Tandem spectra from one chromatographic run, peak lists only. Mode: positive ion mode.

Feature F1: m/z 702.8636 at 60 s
strong (>30%): 80.949 82.946
medium (5-30%): 292.786 294.783 256.821 352.742 350.745 527.159 198.863 290.789 222.880 196.865 164.921 410.700 96.923 282.836
weak (<5%): 138.907 224.876 408.703 140.904 234.826 340.795 254.826 293.786 280.838 258.819 468.659 412.699 252.837 458.711 354.739 295.785 98.920 296.779 308.764 352.847

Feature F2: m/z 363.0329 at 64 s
strong (>30%): 270.117 269.112 329.130 363.033 297.104
medium (5-30%): 347.141 271.119 298.110 245.109 316.123 185.089 330.133 294.117 184.084 244.104 332.154 288.127 317.128 287.120 268.105 348.143 296.101 256.102 152.071 214.090 345.165 304.137 238.091 194.082 303.155
weak (<5%): 213.086 252.107 257.109 305.085 134.060 328.127

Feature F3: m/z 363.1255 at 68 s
strong (>30%): 363.126 270.117 269.112 329.130
medium (5-30%): 297.104 271.119 347.141 330.132 298.109 245.110 316.123 348.143 185.089 332.154 294.117 184.084 317.128 244.105 288.127 238.091 287.121 152.071 214.091 268.105 345.166 256.102 126.055 213.086 296.101 138.055
weak (<5%): 303.154 86.061 187.058 114.056 194.082 84.045

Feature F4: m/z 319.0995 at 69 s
strong (>30%): 319.100
weak (<5%): 301.143 83.050 58.066 187.059 84.045 111.045 128.071 98.061 110.061 85.029 259.129 72.082 70.066 84.082 112.076 99.045 173.043 60.045 287.074 86.097 95.050 301.088 245.114 144.066 97.029 116.072 74.061 71.050 69.034 129.055 130.087 86.061 217.119 126.056 138.055

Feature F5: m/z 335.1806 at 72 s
strong (>30%): 335.181 162.113 126.055 84.045 138.055 100.113 74.061
medium (5-30%): 58.066 128.071 160.097 85.029 83.050 111.045 98.061 144.066 135.044 303.155 304.176 82.066 110.061 70.066 97.029 60.046 194.082 86.061 174.113 102.056 276.147 317.139 152.071 134.060 116.072 124.076 69.034 99.045 88.077

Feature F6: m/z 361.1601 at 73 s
strong (>30%): 361.161 269.114
medium (5-30%): 328.127 296.101 346.137 268.106 244.106
weak (<5%): 184.085 315.119 297.108 270.118 293.113 331.150 213.087 287.124 237.087 255.098 286.116 316.126 185.092 329.131 152.071 251.103 245.090 233.092 114.056 257.113 212.077 301.139 256.105 180.066 214.071 86.061 239.103 221.093 102.056

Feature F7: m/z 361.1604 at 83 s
strong (>30%): 361.161
medium (5-30%): 269.114 328.127 296.101 346.138 268.106 244.106
weak (<5%): 184.085 270.118 315.119 297.107 293.114 331.151 213.087 287.125 237.087 316.126 286.116 329.132 255.098 152.071 185.092 257.113 245.090 256.105 251.103 233.092 317.134 301.141 114.055 180.066 239.103 253.119 102.056 86.061 84.045

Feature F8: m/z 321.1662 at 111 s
strong (>30%): 321.170 194.082 303.158 134.061
medium (5-30%): 289.141 60.046 193.098 135.045 128.072 84.046 235.109 85.030 110.061 138.056 126.056 74.061 86.061 262.130 253.119 271.131 98.061 152.071 212.092 160.098 146.082 168.066 290.163 83.050 285.146 82.066 87.045 102.056 162.113 230.103 195.066 58.066

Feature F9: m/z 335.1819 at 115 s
strong (>30%): 335.183
medium (5-30%): 126.056 138.056 84.046 85.030 111.045 58.066 100.113 128.072 160.098 83.050 162.113 98.061 110.061 174.113 74.061 130.087 168.066 60.046 303.158 317.173 97.030 127.040 194.082 82.066 135.045 112.077 134.061 88.077 99.045 69.035 170.082 86.061 87.045 152.071 70.066

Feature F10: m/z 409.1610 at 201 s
strong (>30%): 409.163 391.151
medium (5-30%): 126.056 138.056 84.045 392.137 391.112 86.098 136.076 120.082 72.082 182.082 168.066 70.066 110.061 373.141 377.137 124.077 140.071 346.132 98.061 111.045 349.142 83.050 84.082 391.191 363.158 144.066 317.151 363.111 152.071 345.105 128.072 390.166 99.045 113.061

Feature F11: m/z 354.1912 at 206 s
strong (>30%): 354.192
medium (5-30%): 337.141 336.109 219.116 335.163 336.148 337.103 290.105 124.077 70.066 335.124 86.098 309.145 308.115 110.061 291.133 84.082 173.097 246.113 336.219 136.076 248.092 152.071 295.130 220.098 277.119 182.082 292.119 95.050 138.092 112.088 203.106 318.098 244.098 102.056 294.102

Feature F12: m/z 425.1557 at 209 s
strong (>30%): 407.145 408.130 84.045 126.056 138.056 136.076 70.066 86.097 389.134 120.081 347.123 362.126 361.135 111.045 393.128 95.050 72.082 83.050 99.045 110.061 116.071 102.056 140.071 390.120 84.082 361.094 365.133 152.071 98.061 124.076 168.066 379.154 128.071 125.060 109.066
medium (5-30%): 144.066

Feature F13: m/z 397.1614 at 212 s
strong (>30%): 397.163 379.151
medium (5-30%): 379.111 136.076 380.133 86.097 70.066 361.141 128.071 334.131 333.099 365.136 124.077 201.092 362.126 126.056 102.056 138.056 110.061 378.122 99.045 69.035 84.082 182.082 84.045 378.164 140.071 337.140 117.056 59.050 305.109 351.113 351.156 111.045 196.097 98.061

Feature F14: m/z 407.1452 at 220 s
strong (>30%): 407.145 389.130 120.082 361.139 126.056 389.181 70.066
medium (5-30%): 86.097 390.166 84.045 138.056 390.125 110.061 375.114 83.050 347.124 84.082 152.071 344.117 111.045 99.045 144.066 72.082 98.061 371.120 343.124 136.076 345.146 164.071 124.077 346.134 329.112 95.050 363.157 102.056 161.095

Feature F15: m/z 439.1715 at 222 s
strong (>30%): 421.166 136.076 86.097 422.149 70.066 84.046 421.120 126.056 138.056 84.082 95.050 152.071 120.082 375.110 110.061 111.045 83.050 124.076 168.066 99.045 72.082 102.056 98.061 140.071 403.155 128.071 404.138 116.072 69.035 121.066 144.065 403.109 97.066 159.081 138.092 201.091

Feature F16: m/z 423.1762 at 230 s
strong (>30%): 423.179 405.173
medium (5-30%): 120.081 84.045 70.066 405.127 136.076 126.056 406.154 86.097 359.117 377.131 72.082 391.155 83.050 69.035 124.076 404.134 102.056 111.045 345.107 138.055 98.061 373.140 363.117 84.082 387.110 331.125 387.161 95.050 239.106 391.105 166.087 392.142 182.082 138.092

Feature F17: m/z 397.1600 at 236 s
strong (>30%): 397.161 379.151 380.132 365.136
medium (5-30%): 70.066 319.128 334.131 337.140 361.133 351.157 320.115 124.076 95.050 347.125 231.101 203.106 351.110 86.097 136.076 215.107 152.071 159.081 69.035 213.092 173.096 185.096 333.141 302.104 83.050 201.091 305.109 333.099 98.061 245.080 378.162 274.109

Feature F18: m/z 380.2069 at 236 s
strong (>30%): 380.208
medium (5-30%): 363.156 120.082 363.117 105.071 349.141 362.128 86.097 124.076 119.086 331.129 362.168 136.076 72.082 335.121 116.071 303.134 215.106 317.108 335.162 70.066 84.045 319.129 159.081 138.056
weak (<5%): 126.056 83.050 349.103 95.086 361.137 109.066 316.121 334.132 345.143 201.091 110.061

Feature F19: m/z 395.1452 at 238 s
strong (>30%): 395.144 377.133 363.119 378.114 377.173 120.082 349.138 86.097 331.123 124.077 136.076 332.115 335.124 70.066 363.157 317.113 376.141 378.162 84.045 350.125 359.119 110.061
medium (5-30%): 83.050 72.082 95.050 289.116 111.045 173.096 84.082 164.071 201.091 138.056 246.114 166.087 69.035 126.056

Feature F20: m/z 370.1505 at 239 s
strong (>30%): 370.150 352.141 70.066 352.103 109.066 351.159 353.130 99.045 292.120 338.124 201.092 95.050 175.076 83.050 320.114 124.077 159.081 119.086 86.097 334.130 203.107 110.061 111.045 173.096 220.096 157.102 189.091 307.120 177.092 102.056 278.104 246.113 130.087 306.136 187.113 93.071

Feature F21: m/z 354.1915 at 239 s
strong (>30%): 354.193
medium (5-30%): 336.147 337.141 335.162 336.111 321.147 124.076 276.125 335.124 323.126 173.096 189.091 308.116 70.066 161.096 318.137 290.105 276.090 109.066 187.112 110.061 232.097 159.081 119.086 152.071 204.102 203.107 304.121 303.136 277.120 280.154 336.183 220.097 84.082 139.040 163.076

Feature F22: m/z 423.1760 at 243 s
strong (>30%): 423.179 405.168
medium (5-30%): 70.066 136.076 405.127 86.098 391.154 120.082 72.082 83.050 406.155 111.045 95.050 377.129 84.045 126.056 110.061 359.115 99.045 404.134 84.082 124.076 138.055 109.066 69.035 137.060 102.056 387.159 119.086 185.096 373.142 313.112 331.126 201.091 363.159 345.146

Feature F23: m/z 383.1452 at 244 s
strong (>30%): 365.134 383.143 351.119 366.115 365.173 169.050 306.098 364.139 305.112 109.066 173.097 319.123 337.135 366.162 124.076 185.097 215.107 347.117 323.123 231.102 159.081 284.187 152.071 189.091 304.120 83.050 70.066 86.097 333.109 175.075 95.050 201.092 338.126 111.045 320.114 136.076

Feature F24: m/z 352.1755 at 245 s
strong (>30%): 352.176
medium (5-30%): 334.130 321.145 335.161 335.123 333.145 319.130 303.135 321.109 334.166 274.109 307.127 291.134 302.100 275.139 124.076 86.097 320.116 150.055 306.136 289.114 201.091 293.113 164.071 173.097 119.086 288.125 215.106 292.119 70.066 232.097 138.092 109.066 122.061 136.076 185.097

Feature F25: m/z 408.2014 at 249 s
strong (>30%): 408.203
medium (5-30%): 391.151 114.103 72.082 86.097 250.086 120.082 390.161 363.155 377.134 331.128 349.140 182.022 373.136 124.077 70.066 345.142 95.050 109.066 213.092 359.124 376.148 136.076 138.056 227.107 126.056 84.045 83.050 244.130 389.175 285.116 316.121 110.061 112.077 69.035 391.191

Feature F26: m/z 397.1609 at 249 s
strong (>30%): 397.160 379.151 365.135 380.133 319.127 70.066 361.133 334.131 124.076 231.101 109.066 320.115 315.125 189.091 86.097 130.087 213.092
medium (5-30%): 217.086 351.156 95.050 173.097 347.124 362.124 125.060 175.075 348.109 333.137 102.056 378.161 83.050 201.092 120.081 203.107 259.098 159.081 301.111

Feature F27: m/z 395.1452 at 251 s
strong (>30%): 377.133 395.143 377.172 363.118 136.076 378.160 331.123 349.135 215.107 335.122 317.110 86.097 376.138 109.066 124.076 120.082 363.157 378.121 83.050 332.115 189.091 227.107 271.096 84.045 185.097 173.097 69.035 70.066 289.112 102.056 246.113 110.061 350.123 213.092 229.086 95.050

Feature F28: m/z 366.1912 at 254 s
strong (>30%): 366.192
medium (5-30%): 349.139 335.125 347.161 348.149 120.082 302.104 333.146 274.109 316.118 317.114 138.055 321.143 349.178 334.133 124.076 303.128 348.109 307.129 173.097 215.106 178.160 288.125 335.162 102.056 331.123 201.091 180.103 289.116 306.137 305.150 147.081 159.081 164.071 109.066 136.076

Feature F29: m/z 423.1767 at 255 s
strong (>30%): 423.177 405.170
medium (5-30%): 391.153 406.153 120.081 405.124 86.097 83.050 111.045 95.050 359.117 124.077 69.035 377.127 110.061 387.156 84.045 72.082 126.056 363.158 345.099 70.066 331.124 345.145 136.076 102.056 227.107 123.081 225.092 213.092 109.066 317.108 125.060 175.075 377.178 135.081

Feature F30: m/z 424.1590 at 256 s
strong (>30%): 407.140 406.151 86.097 83.050 136.076 201.092 120.082 227.108 361.134 196.098 95.050 159.081 99.045 255.102 347.120 72.082 229.121 215.106 109.066 102.056 380.212 142.087 211.113 332.116 111.045 389.126 271.098 137.060 197.097 393.125 149.061 241.086 110.061 107.086 392.134 69.035

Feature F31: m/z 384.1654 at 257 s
strong (>30%): 384.160 366.157 366.121 217.086 169.050 367.150 173.097 320.117 83.050 189.091 109.066 99.045 349.131 175.076 95.050 215.107 292.121 145.102 201.091 70.066 119.086 352.141 124.077 338.127 303.125 135.081 163.076 306.100 185.096 159.081 121.065 97.066 227.107 334.092 102.056 69.035

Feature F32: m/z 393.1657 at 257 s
strong (>30%): 393.166 375.155
medium (5-30%): 361.141 376.140 70.066 86.097 333.144 375.114 120.081 348.146 124.076 315.131 109.066 227.107 301.113 136.076 215.108 347.161 95.050 362.124 329.144 269.119 333.105 243.101 111.045 83.050 99.045 329.105 199.112 157.102 185.096 270.114 197.097 343.128 241.122 69.035

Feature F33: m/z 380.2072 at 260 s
strong (>30%): 380.207
medium (5-30%): 120.082 363.154 86.097 180.102 349.141 362.163 362.126 136.076 196.097 124.076 201.091 363.114 303.133 83.050 173.097 185.097 93.071 95.050 215.106 331.128 361.180 109.065 317.107 335.114 229.086 321.144 147.081 138.055 213.091 187.076 197.097 137.060 143.086 157.102 99.045

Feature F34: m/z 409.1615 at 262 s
strong (>30%): 409.159 391.148 377.134 86.097 392.130 120.081 345.137
medium (5-30%): 359.124 331.128 363.152 349.138 83.050 124.076 109.066 243.101 201.091 373.133 239.107 197.097 332.115 346.131 285.115 84.045 257.119 95.050 364.138 111.045 70.066 392.183 157.102 173.097 327.125 213.092 215.107 299.130 378.116

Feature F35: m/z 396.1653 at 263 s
strong (>30%): 396.164 379.149 378.157 378.119 365.135 86.097 173.097 361.132 377.176 109.066 72.082 215.107 196.098 319.126 157.102 229.086 136.076 159.081 333.137 83.050 135.081 201.091 318.099 318.136 363.159 111.045 199.113 227.108 364.144 95.050 179.070 69.035 185.097 189.091 187.112 213.092

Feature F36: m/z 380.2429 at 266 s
strong (>30%): 380.248
medium (5-30%): 86.097 363.154 349.140 120.081 196.098 362.162 363.115
weak (<5%): 179.071 185.097 173.097 136.076 157.134 303.131 274.109 201.091 362.125 180.103 302.104 159.081 243.101 257.116 109.066 215.107 84.045 180.138 187.075 335.159 317.105 229.122 157.102 345.138 187.113 199.113 124.077 348.107

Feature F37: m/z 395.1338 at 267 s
strong (>30%): 72.082 377.131 120.082 377.171 331.121 363.118 136.076 86.097 317.109 196.098 363.157 349.135 378.161 271.098 171.150 289.111 243.102 201.091 179.071 335.121 109.066 378.120 285.114 229.087 83.050 359.112 84.046 215.107 135.081 350.125
medium (5-30%): 159.081 116.071 303.127 257.120 345.146 95.050

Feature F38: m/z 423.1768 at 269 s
strong (>30%): 423.177 405.170 391.151 120.082 406.150 86.097
medium (5-30%): 405.125 359.114 124.077 83.050 373.140 95.050 111.045 313.110 70.066 109.066 84.045 105.071 227.107 392.136 213.091 136.076 173.096 377.124 69.035 345.142 110.061 125.061 159.081 317.105 185.096 387.154 225.093 126.056 331.125 99.045

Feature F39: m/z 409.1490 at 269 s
strong (>30%): 391.147 377.136 392.131 331.127 86.097 332.116 373.132 359.125 345.139 83.050 201.092 349.140 364.139 363.154 120.082 136.076 109.066 157.102 95.050 390.160 124.076 215.107 285.115 227.108 243.101 317.106
medium (5-30%): 299.131 257.117 110.061 346.133 335.124 327.125 286.111 303.130 159.082 173.097

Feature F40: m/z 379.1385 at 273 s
strong (>30%): 361.137 347.124 361.177 347.162 319.127 362.122 333.140 70.066 86.097 301.113 315.126 213.092 227.107 255.102 69.035 185.096 120.082 287.132 95.050 159.081 241.122 83.050 273.116 334.129 269.119 362.166 329.112 84.045 199.113 99.045 101.061 302.104 109.066 173.097 201.092 343.121

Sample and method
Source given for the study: environmental samples
Run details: method: laboratory 12; extract: PPL solid-phase extraction; material: algae extract 5% in marine DOM
Project: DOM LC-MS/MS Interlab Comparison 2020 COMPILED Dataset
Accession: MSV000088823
